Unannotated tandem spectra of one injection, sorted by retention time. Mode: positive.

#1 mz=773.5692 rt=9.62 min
115.075   411
117.091   736
157.104   285
175.132   544
186.124   410
233.173   330
313.198   291
331.208   345
389.250   825
445.278   300
447.292   999
448.297   260
503.319   305
505.330   896
506.339   287
561.359   252
563.377   858
564.379   264
621.420   785
679.460   635
737.501   527
772.019   245

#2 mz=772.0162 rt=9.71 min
87.045   56
99.081   63
115.075   119
117.088   98
157.122   58
175.133   73
313.198   62
331.206   60
387.234   62
389.249   179
445.279   89
447.290   158
448.296   53
503.320   96
505.335   126
563.380   134
621.417   148
677.448   54
679.464   142
737.507   103
770.506   85
772.018   999

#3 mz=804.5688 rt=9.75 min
115.075   284
117.090   999
157.120   300
175.132   761
186.123   355
233.175   546
313.199   346
331.208   360
389.250   973
390.255   271
447.293   959
505.334   890
506.341   352
563.377   758
564.379   337
621.420   820
679.461   781
680.468   411
737.503   740
745.176   297
745.517   393
795.549   372

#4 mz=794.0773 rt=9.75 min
59.053   88
87.044   350
99.080   213
108.085   737
115.076   372
117.090   999
118.094   83
137.107   383
157.123   542
159.136   124
166.128   323
175.132   954
204.154   72
215.163   91
233.172   392
251.181   77
291.214   104
309.232   96
349.262   91
367.264   150
425.313   115
745.518   82

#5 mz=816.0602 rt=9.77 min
99.081   8
117.091   14
157.122   7
175.133   11
186.122   12
233.175   8
244.164   7
273.185   7
313.195   11
389.248   14
447.294   19
505.337   25
563.376   22
564.381   13
621.413   18
622.417   7
679.458   12
737.519   11
795.532   7
814.550   92
816.061   999

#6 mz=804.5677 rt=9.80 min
115.075   360
117.090   677
157.103   296
157.121   345
175.133   497
186.124   429
233.174   310
313.197   235
331.208   310
389.251   744
447.293   999
448.295   250
505.336   813
506.335   249
563.375   851
621.420   654
679.461   618
680.463   228
737.501   453
738.505   258
745.177   227
795.544   371

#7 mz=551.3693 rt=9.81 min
174.070   148
175.062   32
191.018   43
203.094   81
232.115   47
247.047   42
249.062   75
365.142   66
447.294   33
481.232   48
494.009   50
548.050   38
549.363   44
551.370   999

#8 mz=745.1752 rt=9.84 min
117.090   42
204.091   20
351.225   18
380.233   20
389.250   32
400.261   26
409.268   28
409.766   25
438.286   43
438.785   24
447.287   31
467.307   19
496.338   30
505.330   27
525.352   63
525.853   32
554.368   30
563.374   23
621.418   21
679.467   18
737.501   22
745.177   999

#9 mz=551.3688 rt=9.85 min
155.081   77
174.076   119
175.093   58
203.094   105
209.036   94
249.065   107
261.138   91
307.100   71
337.102   73
365.145   82
389.259   68
551.370   999

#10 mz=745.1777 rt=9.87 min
99.081   23
117.090   43
157.123   18
175.132   24
232.109   19
380.252   25
409.268   40
438.286   31
447.293   25
467.301   34
496.337   30
496.831   22
525.349   23
554.370   33
563.385   20
583.388   17
612.405   23
621.419   32
679.462   28
737.496   22
738.509   18
745.176   999

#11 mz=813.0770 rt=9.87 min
99.082   356
115.073   483
157.120   384
175.133   556
186.121   468
313.202   396
331.218   576
337.102   999
387.235   428
389.250   671
447.294   999
448.294   396
503.322   372
505.330   951
506.342   420
563.378   799
621.416   663
679.459   483
680.458   460
737.489   408

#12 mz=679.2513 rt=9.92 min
337.105   481
338.103   103
339.102   26
365.136   999
366.138   193
367.147   38
676.456   30
677.408   64

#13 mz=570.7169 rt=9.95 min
117.090   37
174.069   48
183.077   26
203.090   28
247.047   38
249.062   49
261.135   26
347.137   26
389.248   38
481.225   30
490.009   27
570.717   999

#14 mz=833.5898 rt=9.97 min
115.076   314
117.091   780
157.121   419
175.132   639
186.123   496
233.173   489
331.208   277
371.236   245
389.251   832
445.276   258
447.291   999
448.296   246
505.334   869
561.363   325
563.374   681
564.383   231
621.419   702
679.459   640
680.462   308
737.506   421
738.503   270
795.543   331

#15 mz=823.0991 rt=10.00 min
79.064   109
87.045   334
99.079   393
101.059   103
108.085   985
115.073   515
117.091   928
118.095   158
137.106   383
157.122   501
159.136   129
166.126   418
173.117   118
175.132   999
195.145   133
215.165   166
233.174   561
251.186   110
291.216   184
309.224   135
367.270   160
425.313   168

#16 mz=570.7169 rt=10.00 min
117.089   15
155.077   31
174.070   49
175.070   33
203.092   26
204.091   33
209.030   16
232.113   52
247.047   23
249.063   26
251.057   18
261.143   18
331.206   19
337.107   21
365.144   28
389.253   19
447.292   33
505.344   18
541.270   18
563.374   30
568.709   14
570.717   999

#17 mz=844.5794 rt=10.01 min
99.082   9
117.091   24
157.104   9
175.131   16
186.123   15
244.165   8
331.217   11
337.104   13
389.253   18
447.290   18
448.302   12
505.344   11
506.343   9
563.379   21
564.378   7
621.419   11
622.426   11
679.463   21
680.477   7
737.504   16
795.543   10
844.579   999

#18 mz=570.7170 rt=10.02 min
155.075   21
174.070   60
175.069   36
203.095   37
204.091   37
209.030   33
232.109   17
233.110   33
247.045   33
249.061   42
251.059   23
289.093   16
307.103   20
313.199   16
367.146   16
423.191   29
540.270   17
570.717   999

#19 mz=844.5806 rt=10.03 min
99.082   12
117.092   17
157.122   10
186.124   12
215.146   17
233.174   13
302.209   7
337.105   7
389.250   18
447.289   21
448.300   9
505.331   26
506.339   10
563.378   15
619.407   7
621.420   24
622.414   7
679.464   18
680.471   10
737.508   17
795.543   15
844.581   999

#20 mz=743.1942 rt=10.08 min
117.091   633
174.074   384
232.118   370
233.174   441
261.130   361
313.193   406
331.212   370
380.252   482
409.264   606
438.285   999
438.790   629
447.295   446
467.306   473
467.816   687
487.325   388
496.334   990
505.338   642
554.877   522
621.418   762
622.424   397
737.494   566
738.495   424

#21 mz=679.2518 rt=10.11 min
337.104   506
338.106   98
365.135   999
366.141   194
367.142   27
677.419   65

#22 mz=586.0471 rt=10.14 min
117.091   94
203.092   68
351.226   78
380.247   91
389.251   156
409.267   234
409.767   85
438.286   163
438.792   76
447.289   196
448.296   75
455.990   86
467.305   123
467.811   94
475.999   169
496.329   85
505.336   70
525.345   74
525.850   71
558.017   999
559.010   91
586.044   381

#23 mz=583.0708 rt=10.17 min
115.075   172
117.090   308
175.131   167
186.124   227
313.199   235
331.213   198
351.222   209
371.243   148
380.247   445
380.746   146
387.236   164
389.250   541
390.249   159
409.267   392
438.282   278
447.293   666
467.308   261
467.809   165
496.333   261
505.332   330
525.351   188
558.015   999

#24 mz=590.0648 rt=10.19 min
117.090   14
155.078   16
174.070   43
175.072   10
203.092   22
204.094   16
232.113   44
233.109   16
247.046   11
249.065   17
261.134   13
313.201   11
331.210   12
389.251   17
438.284   13
447.291   14
505.336   14
506.340   11
539.268   12
559.016   20
563.375   13
590.064   999

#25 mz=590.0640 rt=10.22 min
117.090   10
155.078   24
174.072   19
175.067   16
203.091   26
207.016   9
232.113   29
233.108   12
247.052   9
249.065   18
261.135   11
351.228   11
380.244   11
389.253   14
438.289   9
447.293   24
505.333   16
506.332   9
559.022   15
563.383   14
588.063   8
590.063   999

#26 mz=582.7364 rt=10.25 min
117.090   420
233.172   199
331.208   299
351.223   333
371.239   320
380.247   512
380.745   234
389.252   694
409.269   485
429.276   256
438.288   540
438.790   277
447.293   792
448.300   257
467.311   412
467.810   208
496.329   332
505.332   474
525.353   211
554.375   186
558.018   999
563.375   338

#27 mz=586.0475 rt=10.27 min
115.076   117
117.090   203
174.072   186
175.133   145
203.092   181
232.113   169
313.194   183
351.222   258
371.241   134
380.246   213
380.750   165
389.251   312
409.262   246
409.768   126
438.288   280
438.784   147
447.292   338
467.307   213
467.809   170
505.332   199
558.016   999
586.047   478

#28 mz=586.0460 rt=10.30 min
117.092   107
174.072   123
175.132   123
232.114   98
313.202   101
331.207   124
351.227   103
380.243   165
389.252   291
393.970   94
409.268   294
438.288   147
438.788   112
447.293   374
467.309   155
467.808   133
475.993   126
496.833   97
505.331   95
558.018   999
559.026   137
586.048   373

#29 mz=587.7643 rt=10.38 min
59.053   56
79.066   69
87.045   186
97.065   51
99.078   164
108.085   126
115.075   130
117.091   584
137.105   67
157.121   193
175.132   279
176.137   47
233.172   165
251.186   40
367.266   41
393.966   72
433.985   40
455.986   83
475.990   96
558.015   999
559.021   141
586.045   344

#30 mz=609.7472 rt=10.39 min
174.073   18
175.069   17
175.131   14
203.092   13
204.090   10
233.112   10
249.059   10
261.132   8
262.131   8
313.198   16
331.204   11
371.244   8
389.250   29
409.263   15
438.286   11
447.294   18
467.821   9
503.316   8
505.336   15
563.376   17
608.078   9
609.747   999

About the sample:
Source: Homo sapiens
Mass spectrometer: maXis
Preparation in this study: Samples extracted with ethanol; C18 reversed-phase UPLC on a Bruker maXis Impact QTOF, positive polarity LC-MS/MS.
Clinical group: healthy late preterm infant
Material: skin swab
Method: C18 RP-UPLC maXis Impact positive mode
